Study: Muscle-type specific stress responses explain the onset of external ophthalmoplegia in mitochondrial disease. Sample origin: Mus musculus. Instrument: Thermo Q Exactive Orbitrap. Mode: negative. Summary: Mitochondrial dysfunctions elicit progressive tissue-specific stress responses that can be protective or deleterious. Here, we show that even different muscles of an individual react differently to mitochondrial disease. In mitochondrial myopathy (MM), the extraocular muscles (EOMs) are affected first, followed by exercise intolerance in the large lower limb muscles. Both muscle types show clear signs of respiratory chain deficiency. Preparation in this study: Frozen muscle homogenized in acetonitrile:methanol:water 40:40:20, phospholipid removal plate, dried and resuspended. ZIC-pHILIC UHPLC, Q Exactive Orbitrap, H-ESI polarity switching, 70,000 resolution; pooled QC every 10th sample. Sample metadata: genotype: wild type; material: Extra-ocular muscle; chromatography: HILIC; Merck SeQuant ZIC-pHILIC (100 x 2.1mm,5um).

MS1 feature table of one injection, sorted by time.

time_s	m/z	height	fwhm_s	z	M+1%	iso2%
126	63.810	2.4e6	14	-	-	-
126	353.201	1.4e6	14	-	-	-
126	333.220	1.3e6	9	-	-	-
126	312.172	1.3e6	10	-	-	-
126	305.249	7.4e5	7	-	-	-
127	61.005	4.8e6	6	-	-	-
127	311.223	3.5e6	16	-	-	-
127	213.186	2.8e6	10	-	-	-
127	220.147	1.6e6	13	-	-	-
127	227.190	1.4e6	7	-	-	-
127	285.244	1.2e6	14	-	-	-
127	283.228	1.1e6	16	-	-	-
127	641.575	1.1e6	13	-	-	-
127	421.227	1.0e6	20	-	-	-
127	227.292	8.4e5	12	-	-	-
127	199.053	7.0e5	20	-	-	-
128	613.544	4.4e6	13	1	52	-
128	483.442	2.7e6	9	-	-	-
128	409.311	1.6e6	15	-	-	-
128	257.212	1.0e6	16	-	-	-
128	165.041	9.5e5	16	-	-	-
128	283.391	9.0e5	17	-	-	-
128	130.087	6.2e5	29	-	-	-
129	236.105	3.6e6	12	-	-	-
129	585.511	2.7e6	14	-	-	-
129	239.129	2.6e6	9	-	-	-
129	267.233	2.4e6	12	-	-	-
129	275.202	1.8e6	17	-	-	-
129	255.198	1.2e6	10	-	-	-
129	328.237	1.2e6	16	-	-	-
129	277.144	7.2e5	13	-	-	-
131	60.980	5.3e6	8	-	-	-
131	336.328	4.8e6	33	1	33	-
131	313.239	3.4e6	20	1	29	-
131	315.254	2.6e6	15	-	-	-
131	277.182	2.3e6	13	-	-	-
131	241.181	2.3e6	10	-	-	-
131	221.155	2.2e6	14	-	-	-
131	388.299	1.8e6	15	-	-	-
131	255.197	1.4e6	14	-	-	-
131	283.192	1.2e6	10	-	-	-
131	371.281	1.1e6	21	-	-	-
131	285.207	1.0e6	17	-	-	-
131	201.150	9.9e5	9	-	-	-
131	229.181	8.4e5	16	-	-	-
131	249.153	8.3e5	13	-	-	-
132	193.091	1.6e6	10	-	-	-
132	243.197	1.5e6	19	-	-	-
132	327.255	1.1e6	12	-	-	-
132	112.052	9.0e5	39	-	-	-
132	251.202	8.3e5	7	-	-	-
132	80.965	5.2e5	30	-	-	-
133	418.318	3.6e6	24	1	20	-
133	358.305	1.8e6	24	-	-	-
133	586.515	1.3e6	10	-	-	-
133	427.307	1.2e6	14	-	-	-
134	227.165	1.2e6	14	-	-	-
134	398.328	7.3e5	15	-	-	-
134	185.155	6.7e5	16	-	-	-
134	257.176	6.5e5	21	-	-	-
134	278.089	5.2e5	15	-	-	-
135	435.251	3.4e6	14	1	27	-
135	390.286	2.0e6	22	-	-	-
135	213.150	1.5e6	19	-	-	-
135	351.218	1.4e6	17	-	-	-
135	402.295	1.1e6	14	-	-	-
135	330.274	1.1e6	13	-	-	-
135	209.095	8.7e5	13	-	-	-
135	215.165	6.9e5	10	-	-	-
135	270.064	5.3e5	15	-	-	-
135	233.155	5.1e5	28	-	-	-
136	217.053	2.3e6	14	-	-	-
136	156.116	1.9e6	6	-	-	-
136	522.284	8.6e5	22	-	-	-
136	187.134	7.9e5	13	-	-	-
138	253.145	1.3e6	14	-	-	-
138	171.139	1.3e6	17	-	-	-
138	285.280	1.2e6	17	-	-	-
138	243.160	7.4e5	8	-	-	-
138	443.301	7.1e5	15	-	-	-
138	599.320	7.0e5	13	-	-	-
138	269.176	5.6e5	9	-	-	-
138	568.269	4.9e5	9	-	-	-
139	268.068	5.5e6	14	-	-	-
139	329.270	3.9e6	22	-	-	-
139	461.312	7.8e5	15	-	-	-
139	241.145	7.7e5	16	-	-	-
139	155.108	6.8e5	21	-	-	-
139	229.144	5.4e5	14	-	-	-
139	261.134	4.7e5	8	-	-	-
139	163.061	4.3e5	7	-	-	-
140	401.291	4.5e6	20	-	-	-
140	199.134	1.8e6	14	-	-	-
140	373.260	1.1e6	20	-	-	-
140	619.292	6.8e5	17	-	-	-
140	287.223	5.6e5	16	-	-	-
140	211.134	4.6e5	15	-	-	-
140	85.030	3.9e5	12	-	-	-
141	215.129	8.4e5	21	-	-	-
141	225.113	5.3e5	15	-	-	-
141	383.244	4.3e5	10	-	-	-
142	201.113	2.7e6	15	-	-	-
142	149.108	1.0e6	13	-	-	-
142	257.139	8.9e5	13	-	-	-
142	255.338	8.0e5	9	-	-	-
142	205.160	4.7e5	23	-	-	-
143	60.998	1.8e6	8	-	-	-
143	227.129	9.2e5	15	-	-	-
143	332.236	5.9e5	20	-	-	-
144	329.234	1.3e6	24	-	-	-
144	243.233	9.0e5	20	-	-	-
144	226.181	5.9e5	20	-	-	-
146	173.118	1.0e6	16	-	-	-
146	571.290	5.8e5	19	-	-	-
146	500.278	5.0e5	13	-	-	-
146	219.176	3.6e5	17	-	-	-
147	476.278	4.3e5	17	-	-	-
147	91.040	3.7e5	20	-	-	-
148	255.126	6.7e5	13	-	-	-
148	211.098	3.6e5	14	-	-	-
148	271.155	2.4e5	13	-	-	-
149	143.108	3.7e6	20	1	16	-
149	524.278	1.1e6	19	-	-	-
149	452.279	5.9e5	12	-	-	-
149	141.092	4.3e5	31	-	-	-
150	321.044	4.7e5	19	-	-	-
150	482.217	4.1e5	12	-	-	-
151	60.981	5.2e6	13	-	-	-
151	185.118	2.9e6	13	1	15	-
151	249.171	4.1e5	14	-	-	-
153	242.176	5.1e6	10	1	17	-
153	142.100	1.8e6	8	-	-	-
153	288.255	5.5e5	15	-	-	-
153	59.985	4.5e5	16	-	-	-
153	280.265	3.4e5	13	-	-	-
153	116.072	2.6e5	10	-	-	-
154	129.092	2.3e6	12	-	-	-
154	478.294	1.2e6	21	-	-	-
154	317.161	6.9e5	20	-	-	-
155	213.113	8.4e5	19	-	-	-
155	315.145	5.6e5	26	-	-	-
156	286.079	1.6e6	15	-	-	-
156	153.019	1.1e6	12	-	-	-
156	175.098	1.0e6	10	-	-	-
156	87.045	3.5e5	10	-	-	-
156	102.056	2.9e5	16	-	-	-
158	156.013	3.6e5	17	-	-	-
160	228.160	9.1e5	10	-	-	-
160	418.245	4.2e5	15	-	-	-
160	199.061	3.7e5	20	-	-	-
160	215.111	2.8e5	19	-	-	-
160	303.145	2.7e5	9	-	-	-
161	171.103	5.5e6	16	1	11	-
161	253.181	2.2e5	13	-	-	-
162	514.284	8.1e5	13	-	-	-
162	170.119	6.7e5	15	-	-	-
162	195.066	6.3e5	17	-	-	-
162	163.077	3.5e5	22	-	-	-
163	369.229	5.2e5	23	-	-	-
163	151.077	4.0e5	19	-	-	-
163	229.156	3.5e5	13	-	-	-
163	341.161	3.5e5	15	-	-	-
163	241.108	2.8e5	10	-	-	-
163	269.176	2.2e5	8	-	-	-
164	206.057	5.1e6	12	1	10	-
164	183.103	3.9e6	22	1	13	-
164	297.171	7.2e5	10	-	-	-
164	207.012	5.1e5	16	-	-	-
164	260.223	5.1e5	12	-	-	-
164	159.085	3.6e5	17	-	-	-
164	96.970	2.9e5	7	-	-	-
165	162.067	8.5e5	13	-	-	-
165	135.594	3.3e5	13	-	-	-
167	121.030	3.8e6	13	-	-	-
167	129.056	3.8e6	21	1	9	-
167	135.092	1.9e6	12	-	-	-
167	112.986	9.8e5	10	-	-	-
167	271.191	7.6e5	13	-	-	-
167	212.093	4.5e5	12	-	-	-
167	188.952	2.8e5	6	-	-	-
168	300.182	1.4e6	13	-	-	-
168	145.124	8.9e5	15	-	-	-
168	169.124	7.4e5	14	-	-	-
168	158.061	3.1e5	16	-	-	-
168	229.072	2.1e5	13	-	-	-
169	213.964	6.3e5	12	-	-	-
169	165.092	5.1e5	17	-	-	-
169	243.124	3.7e5	14	-	-	-
170	172.992	2.2e6	10	-	-	-
170	183.066	3.6e5	10	-	-	-
170	127.040	3.0e5	20	-	-	-
170	196.011	2.9e5	6	-	-	-
170	189.113	2.8e5	17	-	-	-
170	155.035	1.9e5	8	-	-	-
171	188.101	2.5e5	6	-	-	-
171	301.203	2.3e5	9	-	-	-
172	149.061	9.9e5	7	-	-	-
172	202.109	9.1e5	6	-	-	-
172	197.082	7.0e5	28	-	-	-
172	194.979	5.5e5	5	-	-	-
172	237.134	4.3e5	7	-	-	-
172	102.056	2.5e5	61	-	-	-
174	173.119	1.9e6	7	-	-	-
174	168.031	1.4e6	8	-	-	-
174	254.116	1.0e6	7	-	-	-
174	232.192	1.0e6	8	-	-	-
174	137.025	8.5e5	5	-	-	-
174	206.083	8.4e5	7	-	-	-
174	214.145	6.4e5	6	-	-	-
174	213.077	5.7e5	24	-	-	-
174	120.067	4.9e5	9	-	-	-
174	149.090	4.8e5	6	-	-	-
174	139.077	3.3e5	12	-	-	-
174	203.129	2.7e5	7	-	-	-
174	93.035	2.0e5	12	-	-	-
175	190.145	5.3e6	7	1	9	-
175	181.087	4.9e6	6	1	13	-
175	199.098	3.6e6	17	1	14	-
175	128.084	2.4e6	6	-	-	-
175	187.098	1.5e6	13	-	-	-
175	171.012	1.2e6	5	-	-	-
175	136.017	9.7e5	6	-	-	-
175	114.069	7.6e5	5	-	-	-
175	103.041	6.9e5	7	-	-	-
175	261.135	6.5e5	5	-	-	-
175	217.108	6.2e5	8	-	-	-
175	165.056	5.8e5	6	-	-	-
175	163.061	4.9e5	7	-	-	-
175	333.156	4.7e5	5	-	-	-
175	125.061	3.9e5	20	-	-	-
175	236.106	3.9e5	16	-	-	-
175	241.145	3.4e5	5	-	-	-
175	273.171	3.2e5	9	-	-	-
175	231.124	3.0e5	6	-	-	-
175	161.082	3.0e5	5	-	-	-
175	144.046	2.8e5	8	-	-	-
175	113.061	2.8e5	8	-	-	-
176	169.087	5.0e6	6	1	8	-
176	143.072	4.8e6	6	1	9	-
176	171.067	4.8e6	6	1	7	-
176	185.082	4.5e6	5	-	-	-
176	186.114	3.3e6	6	-	-	-
176	131.071	3.0e6	6	-	-	-
176	243.160	2.5e6	6	-	-	-
176	178.051	2.1e6	6	-	-	-
176	145.087	1.7e6	15	-	-	-
176	159.103	1.7e6	12	-	-	-
176	161.119	1.5e6	7	-	-	-
176	101.061	1.5e6	8	-	-	-
176	257.176	1.2e6	5	-	-	-
176	173.082	9.8e5	6	-	-	-
176	172.098	8.6e5	6	-	-	-
176	115.040	8.6e5	6	-	-	-
176	121.578	8.2e5	5	-	-	-
176	229.145	8.1e5	6	-	-	-
176	237.125	7.9e5	12	-	-	-
176	127.077	6.6e5	7	-	-	-
176	203.093	6.5e5	8	-	-	-
176	159.066	6.3e5	8	-	-	-
176	201.077	6.3e5	12	-	-	-
176	187.061	5.9e5	6	-	-	-
176	215.093	5.8e5	21	-	-	-
176	155.072	5.6e5	8	-	-	-
176	138.020	4.3e5	7	-	-	-
176	164.036	4.2e5	6	-	-	-
176	135.045	3.9e5	8	-	-	-
176	167.072	3.9e5	22	-	-	-
176	136.082	3.7e5	5	-	-	-
176	229.108	3.6e5	12	-	-	-
176	188.093	3.2e5	10	-	-	-
176	141.056	2.8e5	7	-	-	-
176	245.139	2.7e5	17	-	-	-
176	231.088	2.7e5	7	-	-	-
176	142.082	2.5e5	5	-	-	-
176	205.108	2.1e5	5	-	-	-
176	200.130	2.0e5	9	-	-	-
177	264.137	1.7e6	6	-	-	-
177	117.056	1.6e6	6	-	-	-
177	190.055	1.2e6	5	-	-	-
177	182.979	4.1e5	8	-	-	-
177	145.051	3.1e5	8	-	-	-
178	149.001	3.5e6	5	-	-	-
178	96.970	3.6e5	23	-	-	-
178	147.066	3.1e5	20	-	-	-
178	144.067	1.6e5	7	-	-	-
180	179.012	1.0e6	42	-	-	-
180	72.009	2.3e5	8	-	-	-
182	85.030	5.2e5	16	-	-	-
182	199.171	2.5e5	13	-	-	-
183	57.034	4.8e5	27	-	-	-
183	242.008	2.3e5	6	-	-	-
183	213.964	1.8e5	6	-	-	-
184	279.233	2.3e5	10	-	-	-
184	90.972	2.3e5	13	-	-	-
185	104.080	9.9e5	17	-	-	-
185	87.004	3.1e5	10	-	-	-
186	60.981	2.4e6	7	-	-	-
187	61.006	5.1e6	10	-	-	-
189	59.997	2.9e5	61	-	-	-
190	60.998	1.8e6	12	-	-	-
190	166.054	1.4e6	49	-	-	-
191	169.098	3.0e5	22	-	-	-
194	89.025	4.5e6	29	-	-	-
194	218.103	6.5e5	12	-	-	-
196	60.011	3.8e5	11	-	-	-
196	60.021	3.4e5	58	-	-	-
197	121.030	5.3e6	5	-	-	-
197	88.041	6.3e5	25	-	-	-
199	188.986	3.2e6	25	1	9	-
199	86.025	2.9e5	62	-	-	-
199	171.139	2.1e5	12	-	-	-
200	72.009	2.3e5	30	-	-	-
200	199.170	1.8e5	11	-	-	-
200	71.014	1.4e5	9	-	-	-
201	61.006	5.8e6	7	-	-	-
201	156.013	3.6e5	41	-	-	-
203	336.327	3.0e5	6	-	-	-
203	135.045	2.0e5	21	-	-	-
206	121.030	5.0e6	5	-	-	-
209	149.001	4.6e6	37	1	5	-
209	158.925	5.4e5	20	-	-	-
209	147.066	2.5e5	13	-	-	-
209	101.025	2.2e5	9	-	-	-
210	62.997	5.7e6	14	-	-	-
211	98.025	3.3e5	25	-	-	-
212	74.992	1.5e6	21	-	-	-
213	75.007	1.7e6	18	-	-	-
213	75.002	4.1e5	30	-	-	-
213	133.051	2.7e5	25	-	-	-
214	60.980	4.9e6	15	-	-	-
214	61.006	1.8e6	5	-	-	-
216	59.985	7.9e5	42	-	-	-
219	89.061	2.4e6	25	-	-	-
221	60.981	2.9e6	8	-	-	-
221	84.009	6.6e5	63	-	-	-
223	61.006	4.8e6	13	-	-	-
223	62.997	4.7e6	13	-	-	-
223	171.139	2.8e5	12	-	-	-
225	60.010	1.5e5	9	-	-	-
226	74.991	1.5e6	20	-	-	-
226	103.999	1.3e5	7	-	-	-
227	76.012	4.5e6	15	-	-	-
227	75.015	5.4e5	5	-	-	-
227	75.002	4.2e5	19	-	-	-
227	101.025	1.9e5	12	-	-	-
228	75.011	1.5e6	16	-	-	-
231	61.006	4.7e6	8	-	-	-
231	60.980	3.6e6	6	-	-	-
231	75.011	1.2e6	13	-	-	-
232	165.041	3.2e5	20	-	-	-
232	265.148	2.5e5	16	-	-	-
232	163.061	1.7e5	7	-	-	-
233	60.998	1.6e6	6	-	-	-
233	157.123	6.9e5	110	-	-	-
233	61.056	2.6e5	12	-	-	-
234	313.079	1.6e5	9	-	-	-
237	96.970	1.5e5	10	-	-	-
239	62.997	5.2e6	10	-	-	-
239	72.009	1.8e5	10	-	-	-
240	91.022	2.7e6	13	-	-	-
241	61.005	4.0e6	5	-	-	-
241	241.073	1.1e6	8	-	-	-
241	154.087	3.1e5	20	-	-	-
242	128.084	2.2e6	6	-	-	-
242	237.124	2.0e6	7	-	-	-
242	257.176	8.5e5	5	-	-	-
242	169.087	7.5e5	6	-	-	-
242	213.078	5.1e5	8	-	-	-
242	192.067	4.5e5	5	-	-	-
242	114.937	4.4e5	9	-	-	-
242	211.018	3.3e5	8	-	-	-
242	168.964	2.9e5	13	-	-	-
244	171.066	5.0e6	5	-	-	-
244	143.071	4.5e6	6	-	-	-
244	243.160	4.3e6	5	1	11	-
244	157.051	3.8e6	6	-	-	-
244	77.040	3.4e6	5	-	-	-
244	133.087	3.4e6	6	-	-	-
244	190.055	2.5e6	5	-	-	-
244	126.936	2.3e6	5	-	-	-
244	145.087	2.2e6	6	-	-	-
244	87.045	2.1e6	6	-	-	-
244	159.103	2.0e6	5	-	-	-
244	188.072	1.8e6	6	-	-	-
244	174.023	1.7e6	5	-	-	-
244	188.002	1.6e6	6	-	-	-
244	201.113	1.4e6	6	-	-	-
244	93.035	1.4e6	5	-	-	-
244	187.098	1.3e6	5	-	-	-
244	185.082	1.3e6	6	-	-	-
244	127.076	1.3e6	5	-	-	-
244	113.061	1.3e6	6	-	-	-
244	124.991	1.2e6	5	-	-	-
244	151.040	1.2e6	6	-	-	-
244	176.039	1.1e6	5	-	-	-
244	241.083	1.1e6	6	-	-	-
244	99.009	1.1e6	5	-	-	-
244	208.075	1.1e6	6	-	-	-
244	233.103	1.1e6	6	-	-	-
244	203.093	1.0e6	5	-	-	-
